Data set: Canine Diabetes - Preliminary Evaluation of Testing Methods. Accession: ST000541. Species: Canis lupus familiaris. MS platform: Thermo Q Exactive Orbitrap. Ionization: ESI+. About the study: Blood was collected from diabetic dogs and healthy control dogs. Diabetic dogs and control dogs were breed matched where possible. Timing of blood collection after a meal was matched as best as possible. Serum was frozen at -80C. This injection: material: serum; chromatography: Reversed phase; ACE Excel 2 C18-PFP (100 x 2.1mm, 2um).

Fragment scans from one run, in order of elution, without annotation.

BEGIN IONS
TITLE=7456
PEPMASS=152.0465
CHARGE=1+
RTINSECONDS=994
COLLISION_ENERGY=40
133.9748 15
117.9593 7
116.9722 10
115.9641 28
111.0201 14
106.0146 10
98.0072 27
97.0095 100
89.0020 20
88.0043 87
END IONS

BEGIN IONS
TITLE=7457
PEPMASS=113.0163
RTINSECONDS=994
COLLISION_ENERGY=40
99.0059 22
98.0072 100
89.0021 23
62.0108 11
END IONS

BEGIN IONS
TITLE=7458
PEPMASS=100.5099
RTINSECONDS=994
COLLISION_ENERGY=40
60.0447 100
59.0607 25
END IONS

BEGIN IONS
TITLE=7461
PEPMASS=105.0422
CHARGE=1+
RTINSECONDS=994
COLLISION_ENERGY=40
105.0450 88
64.0158 100
60.0810 11
58.0653 8
END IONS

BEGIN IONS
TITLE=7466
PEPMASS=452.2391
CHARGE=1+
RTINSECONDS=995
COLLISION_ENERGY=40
452.2379 100
295.9089 9
105.0732 11
95.0158 10
93.0367 60
91.0572 34
79.0210 48
77.0418 94
75.0260 13
61.0108 18
END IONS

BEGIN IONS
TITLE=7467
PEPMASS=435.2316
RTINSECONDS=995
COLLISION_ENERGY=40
411.2130 13
95.0159 11
93.0368 65
91.0576 62
86.0964 18
79.0210 33
77.0418 100
75.0262 23
61.0107 25
59.0314 21
END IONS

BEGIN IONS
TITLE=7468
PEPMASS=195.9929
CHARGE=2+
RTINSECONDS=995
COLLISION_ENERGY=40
178.9902 26
155.9741 100
149.9615 31
143.9746 30
126.9719 16
125.9638 55
102.9483 24
85.9457 20
68.9427 25
51.9404 30
END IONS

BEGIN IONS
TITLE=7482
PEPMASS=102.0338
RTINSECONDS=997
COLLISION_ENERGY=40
61.0481 5
61.0398 7
60.0447 100
59.0607 24
END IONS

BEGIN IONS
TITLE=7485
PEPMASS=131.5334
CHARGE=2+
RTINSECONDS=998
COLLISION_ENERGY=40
133.9744 16
116.9719 9
115.9638 24
108.5175 14
106.0146 16
99.5121 27
98.0072 27
97.0096 100
89.0021 15
88.0043 62
END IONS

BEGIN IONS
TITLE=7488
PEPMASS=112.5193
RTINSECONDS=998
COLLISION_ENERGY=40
107.0124 13
99.0060 13
98.0074 100
90.0008 14
89.0018 30
83.0600 7
75.9547 7
END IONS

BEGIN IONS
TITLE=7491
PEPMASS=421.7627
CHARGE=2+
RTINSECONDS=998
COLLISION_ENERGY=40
507.3667 22
506.3611 74
337.1674 21
189.0045 33
184.0735 35
163.0160 27
131.0002 16
124.9993 29
86.0965 100
71.0731 26
END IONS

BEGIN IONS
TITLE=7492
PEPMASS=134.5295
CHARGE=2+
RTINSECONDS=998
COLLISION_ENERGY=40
137.9670 18
119.9571 20
110.5138 17
108.0115 16
102.5083 19
101.5086 32
100.0058 64
99.0060 100
91.0007 33
90.0008 56
END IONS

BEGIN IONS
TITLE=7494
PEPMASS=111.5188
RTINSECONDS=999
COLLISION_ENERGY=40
98.0077 42
97.0095 100
89.0019 12
88.0042 68
END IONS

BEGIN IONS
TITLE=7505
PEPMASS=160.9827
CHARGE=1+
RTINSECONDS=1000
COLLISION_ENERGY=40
120.0554 100
114.6399 47
85.2994 43
END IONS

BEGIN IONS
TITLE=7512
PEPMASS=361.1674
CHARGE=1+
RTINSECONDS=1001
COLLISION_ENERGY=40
300.5989 93
221.2125 89
88.6620 85
77.0329 100
73.3890 85
57.5985 83
END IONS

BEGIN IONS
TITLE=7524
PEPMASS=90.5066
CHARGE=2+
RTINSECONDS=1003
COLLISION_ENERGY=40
95.3884 95
74.5907 100
END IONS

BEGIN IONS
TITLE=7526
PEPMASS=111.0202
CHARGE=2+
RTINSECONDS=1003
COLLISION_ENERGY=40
142.4298 7
133.9744 10
115.9643 16
99.5125 9
98.0074 11
97.0095 100
89.0018 12
88.0040 64
67.8191 7
END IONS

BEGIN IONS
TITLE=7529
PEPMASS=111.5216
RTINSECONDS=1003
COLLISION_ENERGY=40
106.0145 14
98.0070 54
97.0097 100
89.0017 18
88.0041 90
73.9116 11
54.9751 10
END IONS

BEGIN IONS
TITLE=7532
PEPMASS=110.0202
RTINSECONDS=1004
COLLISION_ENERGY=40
110.0201 12
106.0146 14
97.0098 100
96.0092 28
88.0044 45
87.0041 80
79.0440 11
57.8998 12
END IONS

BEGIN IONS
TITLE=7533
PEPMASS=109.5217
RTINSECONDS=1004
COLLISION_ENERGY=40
98.0137 11
96.0094 27
87.0039 100
86.0063 3
84.0031 15
77.9987 4
74.9976 20
72.9370 3
71.9402 4
69.0449 6
END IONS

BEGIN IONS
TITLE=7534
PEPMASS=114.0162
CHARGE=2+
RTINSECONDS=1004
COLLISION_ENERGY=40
162.3923 18
121.9656 24
119.9574 19
100.0060 62
99.0061 100
91.0011 89
90.0012 85
80.0343 26
74.0604 78
71.0293 75
END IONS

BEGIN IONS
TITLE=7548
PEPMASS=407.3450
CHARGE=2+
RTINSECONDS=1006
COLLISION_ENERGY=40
437.0322 10
329.1941 9
314.2910 9
264.2693 47
184.0731 100
171.6031 11
124.9998 15
86.0966 78
71.4159 9
57.0702 12
END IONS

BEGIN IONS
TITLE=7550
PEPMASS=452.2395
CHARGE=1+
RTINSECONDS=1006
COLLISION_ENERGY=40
452.2367 35
323.3907 18
169.0147 19
157.1604 19
125.0002 18
93.0371 28
86.0963 74
79.0210 28
77.0415 100
END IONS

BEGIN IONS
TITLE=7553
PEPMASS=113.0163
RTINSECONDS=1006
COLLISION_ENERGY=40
110.8445 16
99.0060 32
98.0070 100
92.0843 34
89.0020 95
77.1127 19
59.9652 15
END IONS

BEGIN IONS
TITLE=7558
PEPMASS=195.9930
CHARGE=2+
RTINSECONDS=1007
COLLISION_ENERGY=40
178.9908 27
167.9712 25
155.9744 100
144.9827 21
143.9754 31
125.9644 37
105.9231 19
102.9486 37
67.9350 20
51.9402 25
END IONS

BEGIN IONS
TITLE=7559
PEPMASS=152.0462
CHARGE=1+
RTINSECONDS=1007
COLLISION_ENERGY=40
133.9745 17
116.9719 10
115.9638 28
112.0176 7
111.0201 21
106.0146 9
98.0072 29
97.0095 100
89.0020 25
88.0043 93
END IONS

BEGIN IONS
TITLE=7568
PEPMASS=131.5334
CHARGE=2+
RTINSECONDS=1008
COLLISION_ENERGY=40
133.9744 16
116.9718 8
115.9638 19
108.5174 18
106.0146 17
99.5121 30
98.0072 26
97.0096 100
89.0018 15
88.0041 62
END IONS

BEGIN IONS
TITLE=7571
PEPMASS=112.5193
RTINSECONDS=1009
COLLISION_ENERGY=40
98.0073 100
91.0301 15
89.0018 80
71.0607 13
53.9891 12
END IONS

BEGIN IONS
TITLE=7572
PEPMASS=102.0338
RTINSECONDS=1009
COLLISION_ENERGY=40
61.0479 5
61.0398 5
60.0447 100
59.0607 14
END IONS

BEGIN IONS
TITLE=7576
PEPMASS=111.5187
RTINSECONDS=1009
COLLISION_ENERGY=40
98.0076 64
97.0094 100
89.0019 27
88.0795 14
88.0043 32
END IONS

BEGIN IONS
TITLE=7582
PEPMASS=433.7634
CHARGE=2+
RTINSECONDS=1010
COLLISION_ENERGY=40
506.3597 68
411.2142 41
184.0731 41
124.9998 23
93.0368 54
91.0577 61
86.0966 89
79.0211 30
77.0417 100
61.0108 20
END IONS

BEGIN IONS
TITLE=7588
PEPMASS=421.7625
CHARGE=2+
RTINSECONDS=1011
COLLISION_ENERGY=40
507.3630 14
506.3607 94
337.1646 11
189.0052 31
184.0733 35
174.9884 11
163.0153 25
124.9997 36
86.0964 100
71.0730 24
END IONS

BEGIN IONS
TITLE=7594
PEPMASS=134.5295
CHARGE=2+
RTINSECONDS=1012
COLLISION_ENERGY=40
137.9673 16
119.9572 20
110.5139 21
108.0111 12
102.5084 19
101.5086 34
100.0057 56
99.0059 100
91.0006 25
90.0007 56
END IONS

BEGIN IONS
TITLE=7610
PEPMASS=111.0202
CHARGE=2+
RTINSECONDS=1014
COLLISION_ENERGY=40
198.9948 14
133.9747 21
116.9724 12
115.9639 52
106.0146 17
97.0095 100
89.0021 19
88.5033 16
88.0044 61
87.0044 13
END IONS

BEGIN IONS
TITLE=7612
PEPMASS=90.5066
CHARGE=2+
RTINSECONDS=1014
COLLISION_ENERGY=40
103.7803 46
97.9232 51
92.0827 100
82.2448 44
72.0813 50
64.4128 49
62.2915 40
62.2033 49
59.1164 51
END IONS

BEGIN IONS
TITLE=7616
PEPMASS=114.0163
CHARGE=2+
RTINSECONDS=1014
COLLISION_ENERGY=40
102.5087 12
100.0060 13
99.0061 44
91.9998 18
91.0009 55
90.0009 16
74.0600 100
71.7762 11
71.0293 21
69.0702 12
END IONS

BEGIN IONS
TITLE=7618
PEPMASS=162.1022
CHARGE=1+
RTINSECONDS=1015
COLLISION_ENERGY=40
162.1018 100
147.0791 7
132.9907 14
122.0714 14
121.0503 9
120.0557 11
92.0836 16
73.0820 6
END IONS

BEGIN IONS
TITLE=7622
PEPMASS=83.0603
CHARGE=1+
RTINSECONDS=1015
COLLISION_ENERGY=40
83.0606 100
73.9250 8
END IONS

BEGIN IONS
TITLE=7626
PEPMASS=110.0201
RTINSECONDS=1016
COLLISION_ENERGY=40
106.0151 15
97.0095 51
96.0093 31
88.9628 13
88.0043 28
87.0040 100
82.0662 15
74.9976 18
END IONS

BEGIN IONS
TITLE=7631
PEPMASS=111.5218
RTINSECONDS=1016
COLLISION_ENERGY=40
98.0073 66
97.0096 100
89.0018 17
88.0043 66
END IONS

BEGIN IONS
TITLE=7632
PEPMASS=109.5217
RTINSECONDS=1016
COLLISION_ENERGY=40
98.0134 20
96.0092 27
93.0446 3
87.0040 100
84.0029 17
74.9977 22
72.9369 3
71.9402 3
69.0447 9
65.9924 3
END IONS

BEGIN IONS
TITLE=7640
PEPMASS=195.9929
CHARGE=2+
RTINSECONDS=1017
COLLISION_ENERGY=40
224.3863 43
178.9911 49
155.9748 100
143.9753 69
131.9749 49
125.9642 75
119.6073 43
113.9635 44
88.0753 41
51.9405 62
END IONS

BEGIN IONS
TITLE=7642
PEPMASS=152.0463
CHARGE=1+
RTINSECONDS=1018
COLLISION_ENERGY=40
133.9744 19
117.9594 7
116.9719 11
115.9638 29
111.0201 25
106.0146 10
98.0072 26
97.0095 100
89.0020 23
88.0043 96
END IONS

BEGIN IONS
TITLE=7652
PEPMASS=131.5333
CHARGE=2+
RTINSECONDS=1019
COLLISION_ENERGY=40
133.9743 15
116.9718 8
115.9637 22
108.5174 19
106.0146 13
99.5121 32
98.0069 25
97.0095 100
89.0018 16
88.0040 63
END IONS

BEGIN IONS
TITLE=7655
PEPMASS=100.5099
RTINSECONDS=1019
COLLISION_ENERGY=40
60.0447 100
59.0607 11
END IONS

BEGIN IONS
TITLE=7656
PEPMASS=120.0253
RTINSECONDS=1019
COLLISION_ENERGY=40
93.0446 12
81.9657 9
75.1086 9
60.0448 100
END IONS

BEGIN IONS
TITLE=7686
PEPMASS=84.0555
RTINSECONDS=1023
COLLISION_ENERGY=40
84.0556 100
56.0498 36
END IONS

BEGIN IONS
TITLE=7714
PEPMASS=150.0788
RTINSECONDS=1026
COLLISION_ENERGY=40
68.0326 7
68.0264 2
67.0291 100
END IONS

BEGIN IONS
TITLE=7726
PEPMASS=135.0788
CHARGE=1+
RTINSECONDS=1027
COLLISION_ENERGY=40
135.0792 16
94.0528 49
93.0448 100
84.0319 10
83.0240 3
69.0210 2
68.0370 8
67.0417 1
53.0264 3
52.0186 4
END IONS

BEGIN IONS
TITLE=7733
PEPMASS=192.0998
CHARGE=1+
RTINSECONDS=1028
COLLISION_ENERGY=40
149.0821 100
68.2957 34
67.0293 77
END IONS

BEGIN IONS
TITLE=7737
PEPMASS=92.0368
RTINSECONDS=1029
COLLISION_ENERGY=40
92.0369 5
66.0340 5
66.0215 3
65.0262 8
53.0218 1
52.0185 100
END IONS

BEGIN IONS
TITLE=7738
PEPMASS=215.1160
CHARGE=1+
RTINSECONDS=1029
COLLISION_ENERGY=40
174.0893 100
173.0826 90
126.1621 24
92.0368 49
85.0921 22
END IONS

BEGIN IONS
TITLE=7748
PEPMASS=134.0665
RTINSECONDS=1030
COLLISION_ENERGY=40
94.0524 51
93.0448 100
92.0370 2
84.0318 12
83.0239 4
69.0211 3
68.0370 4
67.0418 2
66.0341 2
52.0186 3
END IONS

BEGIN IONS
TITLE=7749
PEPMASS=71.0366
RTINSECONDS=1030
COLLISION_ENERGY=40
71.0367 100
61.2352 5
55.1472 5
55.0181 29
53.0025 8
END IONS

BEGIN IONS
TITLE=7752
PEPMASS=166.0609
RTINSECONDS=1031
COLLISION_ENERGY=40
125.0819 100
124.0873 1
124.0747 1
67.0291 2
END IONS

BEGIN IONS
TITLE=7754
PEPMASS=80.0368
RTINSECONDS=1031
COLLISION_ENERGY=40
80.0368 5
54.0341 100
53.9979 2
53.0263 3
52.0186 4
END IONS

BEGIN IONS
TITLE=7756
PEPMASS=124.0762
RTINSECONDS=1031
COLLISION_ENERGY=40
83.0603 3
83.0562 9
82.0525 100
END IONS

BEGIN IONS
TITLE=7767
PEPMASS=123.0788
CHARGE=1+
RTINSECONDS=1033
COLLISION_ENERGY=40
123.0788 1
83.0556 1
82.0525 100
END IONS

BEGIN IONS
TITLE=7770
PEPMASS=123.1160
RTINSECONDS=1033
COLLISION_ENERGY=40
83.0558 3
82.0525 100
END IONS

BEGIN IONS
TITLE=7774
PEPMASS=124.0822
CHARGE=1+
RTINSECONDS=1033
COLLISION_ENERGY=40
83.0603 2
83.0559 10
83.0495 1
82.0525 100
END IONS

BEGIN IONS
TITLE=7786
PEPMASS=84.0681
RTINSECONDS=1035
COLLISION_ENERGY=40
84.0683 8
69.0449 100
67.0416 1
57.0576 3
56.0497 7
END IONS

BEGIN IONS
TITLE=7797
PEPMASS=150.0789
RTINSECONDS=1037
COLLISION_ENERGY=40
68.0325 8
68.0268 1
67.0291 100
END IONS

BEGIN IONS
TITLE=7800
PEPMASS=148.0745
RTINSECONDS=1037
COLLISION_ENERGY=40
67.0291 100
END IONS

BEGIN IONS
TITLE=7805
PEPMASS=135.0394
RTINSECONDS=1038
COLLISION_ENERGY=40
94.0526 69
93.0446 100
84.0318 11
83.0240 4
68.0371 8
67.0418 1
END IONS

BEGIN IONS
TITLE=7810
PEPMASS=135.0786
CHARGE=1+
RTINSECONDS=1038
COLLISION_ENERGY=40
135.0793 23
94.0526 57
93.0446 100
84.0319 12
83.0239 4
68.0371 8
53.0262 2
END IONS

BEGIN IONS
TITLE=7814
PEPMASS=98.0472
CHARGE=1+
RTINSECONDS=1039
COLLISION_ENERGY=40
98.0473 12
69.0437 4
69.0334 3
56.0372 100
55.0546 4
END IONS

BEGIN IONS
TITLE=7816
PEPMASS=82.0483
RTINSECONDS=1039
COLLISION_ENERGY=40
82.0482 3
55.0546 2
55.0376 10
54.0342 100
53.9979 2
END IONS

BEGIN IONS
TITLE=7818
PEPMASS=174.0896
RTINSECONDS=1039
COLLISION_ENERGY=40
157.2373 21
133.0634 100
132.0558 34
91.7525 22
89.9212 27
67.1830 24
50.6170 19
END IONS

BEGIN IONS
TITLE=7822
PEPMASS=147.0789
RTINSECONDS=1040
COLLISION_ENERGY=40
147.0789 52
123.1612 5
106.0476 4
105.0448 100
67.0294 5
66.0217 6
65.0262 7
END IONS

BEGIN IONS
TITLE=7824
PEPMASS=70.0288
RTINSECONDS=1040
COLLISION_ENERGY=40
70.0288 100
55.0182 1
END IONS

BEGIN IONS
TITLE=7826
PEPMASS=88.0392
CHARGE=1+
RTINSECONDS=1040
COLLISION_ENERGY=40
74.0826 100
54.6192 76
54.3472 84
END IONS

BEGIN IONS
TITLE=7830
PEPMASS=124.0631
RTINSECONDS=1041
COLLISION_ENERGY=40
83.0558 12
82.0524 100
65.0468 1
END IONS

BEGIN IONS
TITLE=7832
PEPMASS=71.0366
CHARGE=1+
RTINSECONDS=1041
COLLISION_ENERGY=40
71.0366 100
55.0182 17
END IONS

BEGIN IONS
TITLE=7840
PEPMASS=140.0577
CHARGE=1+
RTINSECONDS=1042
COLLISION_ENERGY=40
140.0580 91
99.0317 7
92.9897 4
81.0210 100
71.0094 4
69.9923 14
53.0264 7
52.0187 4
END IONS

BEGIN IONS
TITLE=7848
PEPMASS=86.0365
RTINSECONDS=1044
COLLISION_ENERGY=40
71.5712 100
END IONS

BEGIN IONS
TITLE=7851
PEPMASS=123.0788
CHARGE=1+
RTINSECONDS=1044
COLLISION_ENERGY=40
123.0793 1
83.0559 2
82.0524 100
END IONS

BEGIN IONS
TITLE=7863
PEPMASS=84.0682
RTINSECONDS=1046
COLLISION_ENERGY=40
84.0678 2
82.0980 2
69.0449 100
56.0497 3
55.0544 2
END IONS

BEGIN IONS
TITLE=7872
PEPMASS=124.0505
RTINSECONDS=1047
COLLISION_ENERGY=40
124.0501 2
120.1164 1
83.0559 10
83.0495 1
82.0525 100
END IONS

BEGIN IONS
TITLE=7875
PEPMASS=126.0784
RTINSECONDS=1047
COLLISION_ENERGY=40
109.0766 22
97.0759 84
84.0557 100
70.0349 15
END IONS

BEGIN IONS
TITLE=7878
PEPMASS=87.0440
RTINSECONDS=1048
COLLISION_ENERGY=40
87.0443 100
70.6566 71
65.3624 85
59.8748 85
END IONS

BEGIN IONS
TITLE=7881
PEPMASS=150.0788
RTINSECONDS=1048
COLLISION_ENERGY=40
68.0326 8
67.0293 100
END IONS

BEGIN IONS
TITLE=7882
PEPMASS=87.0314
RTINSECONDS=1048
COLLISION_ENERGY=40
82.1268 99
78.6972 91
69.9927 92
57.5985 100
50.2336 98
END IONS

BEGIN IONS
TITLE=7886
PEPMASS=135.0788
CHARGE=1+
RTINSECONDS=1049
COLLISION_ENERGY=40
135.0793 20
94.0527 49
93.0447 100
84.0318 11
83.0240 4
68.0370 8
END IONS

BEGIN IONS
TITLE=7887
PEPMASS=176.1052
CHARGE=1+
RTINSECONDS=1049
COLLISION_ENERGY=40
158.1046 24
135.0792 44
134.0709 100
111.8774 25
103.0592 29
END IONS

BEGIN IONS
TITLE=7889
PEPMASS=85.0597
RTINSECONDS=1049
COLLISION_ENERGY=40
78.0876 9
69.0449 100
END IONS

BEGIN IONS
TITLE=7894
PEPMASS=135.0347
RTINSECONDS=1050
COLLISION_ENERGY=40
94.0525 54
93.0446 100
84.0319 10
83.0240 3
68.0371 8
END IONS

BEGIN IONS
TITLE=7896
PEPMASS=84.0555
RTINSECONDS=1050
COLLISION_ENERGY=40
78.0215 4
69.0448 100
55.0544 10
END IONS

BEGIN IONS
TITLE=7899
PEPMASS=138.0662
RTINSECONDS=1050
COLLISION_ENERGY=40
88.0162 91
85.9094 93
85.2447 92
58.4651 100
END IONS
